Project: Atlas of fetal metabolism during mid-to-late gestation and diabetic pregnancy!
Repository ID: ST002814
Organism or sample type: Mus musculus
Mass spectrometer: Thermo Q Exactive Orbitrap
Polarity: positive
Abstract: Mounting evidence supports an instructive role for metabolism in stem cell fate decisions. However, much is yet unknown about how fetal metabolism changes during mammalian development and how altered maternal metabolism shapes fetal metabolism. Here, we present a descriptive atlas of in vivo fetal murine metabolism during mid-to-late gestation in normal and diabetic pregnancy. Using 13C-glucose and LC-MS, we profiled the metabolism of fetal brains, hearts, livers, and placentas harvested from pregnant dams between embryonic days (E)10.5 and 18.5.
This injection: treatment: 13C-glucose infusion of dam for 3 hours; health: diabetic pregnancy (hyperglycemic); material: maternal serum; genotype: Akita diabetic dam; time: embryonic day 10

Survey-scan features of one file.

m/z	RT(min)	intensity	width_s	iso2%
110.0270	7.51	1.1e5	21	-
151.0827	7.51	8.5e4	21	-
132.0398	7.51	8.1e4	21	-
103.0777	7.51	6.6e4	18	-
518.1970	7.51	4.5e4	15	-
169.0576	7.56	3.0e5	15	-
130.0326	7.56	2.7e5	21	-
367.1331	7.56	2.7e5	18	-
149.0617	7.56	2.7e5	15	-
238.0912	7.56	1.5e5	26	-
244.1115	7.56	1.3e5	24	-
338.1540	7.56	1.3e5	18	-
521.2069	7.56	1.2e5	18	-
161.0915	7.56	1.2e5	21	-
344.1745	7.56	1.0e5	15	-
389.1150	7.56	9.8e4	12	-
130.0587	7.56	8.2e4	18	-
261.1434	7.56	8.0e4	15	-
271.1116	7.56	7.4e4	18	-
136.0212	7.56	6.9e4	128	-
762.2412	7.56	6.8e4	18	-
517.1934	7.56	5.2e4	15	-
268.1015	7.61	3.1e5	21	-
274.1215	7.61	2.5e5	21	-
358.1626	7.61	2.3e5	18	-
269.1049	7.61	1.1e5	15	-
163.0708	7.61	9.8e4	12	-
173.0912	7.61	8.7e4	15	-
270.1080	7.61	8.4e4	18	-
149.1057	7.61	8.3e4	18	-
251.0686	7.61	7.4e4	15	-
278.1237	7.61	6.3e4	15	-
239.0945	7.61	6.1e4	12	-
297.1194	7.61	5.0e4	12	-
146.0920	7.65	2.7e5	18	-
161.1277	7.65	2.2e5	15	-
239.0629	7.65	2.1e5	12	-
295.1122	7.65	1.8e5	15	-
301.1325	7.65	1.5e5	15	-
208.1174	7.65	8.2e4	18	-
296.1159	7.65	6.3e4	12	-
345.0590	7.65	5.8e4	12	-
292.1130	7.71	3.1e5	12	-
514.1166	7.71	2.8e5	14	-
317.0833	7.71	1.8e5	77	-
477.1122	7.71	1.7e5	12	-
222.1068	7.71	1.5e5	17	-
116.0706	7.71	1.4e5	17	-
250.1044	7.71	1.1e5	12	-
393.5503	7.71	9.7e4	12	-
320.1437	7.71	9.4e4	12	-
143.1176	7.71	9.2e4	17	-
168.0319	7.71	7.0e4	17	-
214.1372	7.71	6.1e4	14	-
86.0601	7.71	4.2e4	21	-
73.4526	7.75	2.5e5	8	-
547.1172	7.75	2.5e5	15	-
270.0635	7.75	1.1e5	27	-
276.0829	7.75	8.2e4	27	-
504.1838	7.75	7.7e4	39	-
102.0541	7.80	3.4e5	11	-
227.1132	7.80	2.7e5	21	-
331.5453	7.80	2.6e5	18	-
464.0810	7.80	2.5e5	15	-
256.0571	7.80	1.8e5	11	-
172.0599	7.80	1.8e5	18	-
271.5693	7.80	1.6e5	21	-
293.1685	7.80	1.5e5	33	-
193.0806	7.80	1.5e5	15	-
293.0599	7.80	1.4e5	24	-
393.0441	7.80	1.2e5	21	-
311.1199	7.80	1.1e5	24	-
331.0819	7.80	1.1e5	18	-
279.0638	7.80	9.6e4	18	-
259.0670	7.80	8.1e4	11	-
360.1487	7.80	7.3e4	21	-
683.0608	7.80	7.0e4	15	-
228.1225	7.80	3.6e4	72	-
293.0275	7.85	3.4e5	18	-
308.0900	7.85	3.4e5	83	-
293.1237	7.85	3.2e5	21	-
331.0700	7.85	3.0e5	15	-
293.0647	7.85	2.8e5	27	-
376.0631	7.85	2.6e5	21	-
339.0339	7.85	2.4e5	15	-
330.9606	7.85	2.3e5	18	-
331.0759	7.85	2.0e5	15	-
621.1209	7.85	1.6e5	15	-
328.0809	7.85	1.5e5	21	-
166.0254	7.85	1.4e5	15	-
296.0893	7.85	1.4e5	24	-
73.5643	7.85	1.3e5	12	-
498.5602	7.85	1.2e5	12	-
639.5952	7.85	1.1e5	11	-
125.9850	7.85	1.0e5	18	-
146.0432	7.85	8.6e4	18	-
807.6226	7.85	7.1e4	11	-
804.6135	7.85	6.1e4	11	-
97.9914	7.85	5.8e4	15	-
128.0004	7.85	5.7e4	15	-
119.0895	7.85	5.1e4	127	-
383.2161	7.85	4.7e4	71	-
818.1097	7.90	2.8e5	12	-
82.7601	7.90	2.7e5	18	-
175.0309	7.90	2.3e5	18	-
287.0537	7.90	2.2e5	18	-
247.0916	7.90	1.9e5	24	-
187.0405	7.90	1.4e5	15	-
139.0175	7.90	1.4e5	21	-
216.0626	7.90	1.4e5	21	-
305.1002	7.90	1.3e5	21	-
88.0385	7.90	1.2e5	18	-
391.1009	7.90	1.1e5	15	-
140.0002	7.90	7.3e4	15	-
478.0967	7.90	7.0e4	12	-
105.0740	7.90	6.6e4	24	-
114.0549	7.90	6.1e4	28	-
330.1684	7.90	5.0e4	110	-
102.0914	7.90	4.4e4	42	-
315.0073	7.95	3.4e5	28	-
71.6776	7.95	3.1e5	12	-
175.0709	7.95	2.2e5	21	-
314.9135	7.95	1.5e5	25	-
602.1324	7.95	1.4e5	18	-
608.1536	7.95	1.1e5	16	-
649.0968	7.95	1.0e5	16	-
810.6224	7.95	8.0e4	12	-
983.4530	7.95	6.5e4	19	-
71.7889	7.95	5.9e4	12	-
959.1609	8.00	2.5e5	16	62
497.0547	8.00	2.5e5	12	-
330.9716	8.00	2.3e5	30	-
645.6037	8.00	2.0e5	13	-
323.0547	8.00	1.6e5	16	-
607.1561	8.00	1.4e5	16	-
420.1083	8.00	1.3e5	16	-
653.9647	8.00	1.3e5	19	-
78.7658	8.00	1.1e5	19	-
374.1031	8.00	9.7e4	12	-
332.0926	8.00	8.9e4	12	-
222.0787	8.00	8.7e4	12	-
980.4402	8.00	7.2e4	16	-
813.1154	8.00	5.8e4	12	-
315.0857	8.05	3.5e5	22	-
315.0014	8.05	3.0e5	22	-
315.2140	8.05	2.8e5	22	-
314.9234	8.05	1.5e5	19	-
371.0740	8.05	1.5e5	33	-
637.1135	8.05	1.2e5	12	-
212.1293	8.05	9.4e4	36	-
803.1328	8.05	7.3e4	12	-
175.1072	8.05	3.2e4	22	-
293.0309	8.11	2.2e5	9	-
168.0433	8.11	2.0e5	19	-
943.1843	8.11	1.7e5	19	68
256.1645	8.11	1.1e5	113	-
240.1417	8.11	5.4e4	113	-
285.1184	8.11	5.3e4	16	-
179.1126	8.16	2.7e5	19	-
337.0481	8.16	2.5e5	31	-
177.0996	8.16	2.2e5	19	-
144.0651	8.16	1.9e5	19	-
161.0828	8.16	1.4e5	19	-
113.0710	8.16	1.2e5	19	-
490.1611	8.16	1.2e5	15	-
215.0935	8.16	6.7e4	84	-
476.1345	8.16	5.6e4	15	-
70.0649	8.16	4.1e4	28	-
238.0914	8.16	4.1e4	18	-
133.0968	8.16	4.0e4	12	-
212.1080	8.16	3.4e4	79	-
230.0951	8.16	2.6e4	15	-
176.0550	8.21	3.1e5	25	-
334.0812	8.21	2.6e5	22	-
176.1641	8.21	2.0e5	19	-
176.1263	8.21	1.7e5	12	-
176.0759	8.21	1.6e5	22	-
363.0342	8.21	9.3e4	18	-
212.1049	8.21	9.0e4	73	-
387.1891	8.21	7.5e4	15	-
400.2427	8.21	6.5e4	122	-
651.1069	8.21	6.1e4	15	-
176.0922	8.21	5.1e4	18	-
300.0760	8.21	4.4e4	21	-
158.0444	8.21	3.4e4	12	-
212.0535	8.21	2.9e4	51	-
526.1527	8.21	2.9e4	25	-
212.0590	8.26	1.1e5	41	-
351.1078	8.26	8.6e4	28	-
212.1032	8.26	8.0e4	41	-
669.0688	8.26	7.1e4	22	-
286.1022	8.26	6.6e4	15	-
671.0659	8.26	5.9e4	12	-
212.1737	8.26	5.1e4	22	-
198.0845	8.26	4.3e4	12	-
150.0861	8.26	3.3e4	38	-
354.0105	8.31	2.0e5	18	-
235.1349	8.31	7.5e4	35	-
333.1391	8.31	5.2e4	12	-
314.9297	8.31	4.1e4	22	-
212.0741	8.31	3.7e4	18	-
270.0996	8.31	3.6e4	12	-
212.1153	8.31	2.8e4	38	-
224.1851	8.31	2.8e4	76	-
188.1278	8.31	2.7e4	89	-
212.1110	8.31	2.5e4	38	-
245.1125	8.31	2.3e4	15	-
106.0863	8.31	2.2e4	79	-
143.1063	8.31	2.1e4	48	-
204.1225	8.31	1.7e4	44	-
234.9940	8.36	1.7e5	15	-
235.0678	8.36	8.0e4	22	-
145.0491	8.36	6.9e4	19	-
235.1193	8.36	6.1e4	16	-
226.0371	8.36	5.4e4	15	-
190.0467	8.36	5.1e4	19	-
549.1508	8.36	5.1e4	22	-
664.0747	8.36	4.9e4	19	-
195.0022	8.36	4.8e4	12	-
235.1110	8.36	4.7e4	16	-
134.0808	8.36	4.3e4	22	-
247.1278	8.36	4.2e4	19	-
487.0792	8.36	3.9e4	15	-
276.0762	8.36	2.9e4	18	-
146.0808	8.36	2.6e4	83	-
137.1321	8.36	2.0e4	73	-
130.0860	8.36	1.9e4	70	-
174.1120	8.36	1.5e4	41	-
235.1869	8.41	2.9e5	19	-
235.1040	8.41	2.5e5	19	-
279.1281	8.41	2.3e5	15	-
446.1782	8.41	1.8e5	19	-
235.0561	8.41	1.8e5	19	-
234.9993	8.41	1.5e5	25	-
212.1271	8.41	1.3e5	31	-
235.0757	8.41	9.9e4	19	-
235.0435	8.41	7.4e4	19	-
360.1484	8.41	6.6e4	31	-
88.1124	8.41	5.1e4	28	-
298.0996	8.41	3.6e4	12	-
665.0724	8.41	3.5e4	19	-
228.1953	8.41	2.7e4	83	-
163.0597	8.41	2.3e4	12	-
173.0917	8.41	1.7e4	32	-
205.0814	8.46	3.3e5	16	-
257.0735	8.46	3.0e5	19	-
236.0892	8.46	2.6e5	22	-
428.0352	8.46	2.3e5	19	-
146.0266	8.46	1.5e5	22	30
305.1445	8.46	1.3e5	19	-
212.0139	8.46	1.1e5	41	-
371.9955	8.46	7.8e4	19	-
370.9979	8.46	7.0e4	16	-
429.9781	8.46	6.9e4	63	-
257.0615	8.46	5.2e4	22	-
313.0685	8.46	5.1e4	22	-
680.0501	8.46	3.5e4	19	-
663.0748	8.46	3.4e4	16	-
215.0657	8.46	3.3e4	16	-
565.1277	8.46	2.8e4	16	-
298.0873	8.46	2.8e4	15	-
197.0378	8.46	2.7e4	16	-
343.1224	8.46	2.0e4	16	-
210.0605	8.46	1.6e4	13	-
235.1152	8.52	6.9e4	22	-
332.1456	8.52	6.0e4	19	-
214.0138	8.52	4.5e4	19	-
172.0711	8.52	3.8e4	19	-
332.1553	8.52	2.9e4	13	-
372.9930	8.52	2.8e4	13	-
279.0552	8.52	2.7e4	13	-
212.0497	8.52	2.5e4	16	-
171.1373	8.52	1.8e4	25	-
212.0428	8.57	3.0e5	16	-
326.1256	8.57	8.9e4	16	-
263.0125	8.57	7.0e4	19	-
191.0658	8.57	5.2e4	19	-
365.1040	8.57	4.6e4	22	-
193.0970	8.57	3.3e4	26	-
255.0079	8.57	3.2e4	19	-
523.0701	8.57	3.0e4	22	-
231.0967	8.57	2.6e4	13	-
206.0661	8.57	2.6e4	80	-
314.9355	8.57	2.5e4	38	-
284.1957	8.57	2.0e4	35	-
109.0761	8.57	1.8e4	16	-
144.1016	8.57	1.6e4	29	-
136.0424	8.57	1.6e4	38	-
148.0965	8.57	1.2e4	16	-
471.0048	8.62	3.0e5	60	-
126.1024	8.62	1.2e5	22	-
175.0822	8.62	4.8e4	16	-
315.0590	8.62	4.4e4	16	-
179.0762	8.62	3.5e4	13	-
315.0236	8.62	2.4e4	25	-
337.1517	8.62	1.7e4	19	-
236.0725	8.62	1.6e4	26	-
323.1800	8.68	2.7e5	19	25
329.2000	8.68	1.9e5	19	-
315.1568	8.68	1.2e5	41	-
371.1855	8.68	1.2e5	29	-
376.1409	8.68	5.8e4	19	-
473.0087	8.68	5.0e4	54	-
326.1898	8.68	4.5e4	16	-
257.1520	8.68	4.4e4	35	-
280.0335	8.68	2.9e4	13	-
110.0713	8.68	2.9e4	50	-
181.0895	8.68	2.4e4	38	-
359.0293	8.68	2.3e4	13	-
492.9865	8.68	2.3e4	22	-
588.2314	8.68	2.3e4	13	-
430.1944	8.68	2.3e4	16	-
314.1221	8.68	2.0e4	13	-
330.0719	8.68	2.0e4	16	-
458.2256	8.68	1.9e4	13	-
669.2214	8.68	1.9e4	19	-
375.0073	8.68	1.8e4	13	-
342.2006	8.68	1.7e4	16	-
78.7689	8.68	1.6e4	19	-
157.0735	8.68	1.3e4	13	-
234.0764	8.73	3.5e5	23	-
400.1435	8.73	3.4e5	16	-
315.1844	8.73	2.9e5	19	-
285.0684	8.73	1.4e5	13	-
329.0942	8.73	1.2e5	23	-
231.0604	8.73	9.2e4	16	-
212.0109	8.73	9.0e4	125	-
312.1746	8.73	7.7e4	19	-
393.1180	8.73	7.3e4	19	-
250.0500	8.73	6.2e4	23	-
422.1251	8.73	3.9e4	13	-
217.1541	8.73	3.8e4	13	-
382.1330	8.73	2.8e4	13	-
314.1810	8.73	2.6e4	16	-
331.1458	8.73	2.5e4	13	-
251.0686	8.73	2.1e4	32	-
393.0555	8.73	2.0e4	13	-
136.0965	8.73	1.8e4	13	-
354.0397	8.73	1.6e4	16	-
301.1690	8.79	1.3e5	16	-
262.1025	8.79	7.7e4	16	-
315.0173	8.79	6.6e4	51	-
229.1119	8.79	5.0e4	19	-
353.1905	8.79	4.4e4	13	-
125.0708	8.79	3.1e4	76	-
353.1125	8.79	2.3e4	16	-
147.1124	8.79	2.1e4	16	-
182.0930	8.79	1.6e4	25	-
157.0968	8.79	1.6e4	39	-
276.1547	8.84	1.4e5	16	-
164.0079	8.84	1.2e5	16	-
212.0617	8.84	1.0e5	51	-
223.0915	8.84	6.6e4	26	-
224.0952	8.84	2.9e4	13	-
219.1333	8.84	2.8e4	13	-
429.0201	8.89	9.8e4	42	-
223.0740	8.95	1.9e5	20	-
350.1543	8.95	1.0e5	20	-
526.9967	8.95	9.7e4	29	-
176.9610	8.95	8.0e4	35	-
329.0038	8.95	2.5e4	73	-
144.9818	8.95	2.3e4	73	-
161.0632	8.95	2.2e4	19	-
304.2468	8.95	2.0e4	61	-
227.2112	8.95	1.5e4	67	-
416.8589	9.00	3.3e5	16	-
433.8855	9.00	2.7e5	16	-
438.8407	9.00	2.0e5	16	-
336.8924	9.00	1.4e5	19	-
353.9191	9.00	1.3e5	19	-
196.9605	9.00	1.2e5	13	-
102.0542	9.00	9.9e4	16	-
531.8619	9.00	9.2e4	13	-
514.8350	9.00	8.2e4	13	-
293.1287	9.00	8.1e4	29	-
218.9423	9.00	7.4e4	16	-
120.9660	9.00	5.6e4	13	-
654.7672	9.00	5.0e4	16	-
629.8381	9.00	4.1e4	13	-
409.1023	9.00	4.1e4	13	-
88.0385	9.00	3.3e4	16	-
169.1219	9.00	2.4e4	83	-
676.7493	9.00	2.4e4	13	-
540.8314	9.00	2.4e4	13	-
186.1484	9.00	2.3e4	76	-
151.0961	9.00	2.1e4	64	-
141.1131	9.00	2.0e4	73	-
198.0967	9.05	2.1e5	19	-
292.9681	9.05	1.8e5	29	-
414.8825	9.05	1.4e5	19	-
239.9242	9.05	9.6e4	13	-
132.0653	9.05	9.0e4	29	-
403.0824	9.05	6.5e4	16	-
400.8991	9.05	5.9e4	13	-
294.1167	9.05	4.9e4	26	-
273.9536	9.05	4.0e4	26	-
360.1272	9.05	3.7e4	16	-
628.0105	9.05	3.1e4	22	-
436.8772	9.05	3.1e4	22	-
166.1070	9.05	2.1e4	76	-
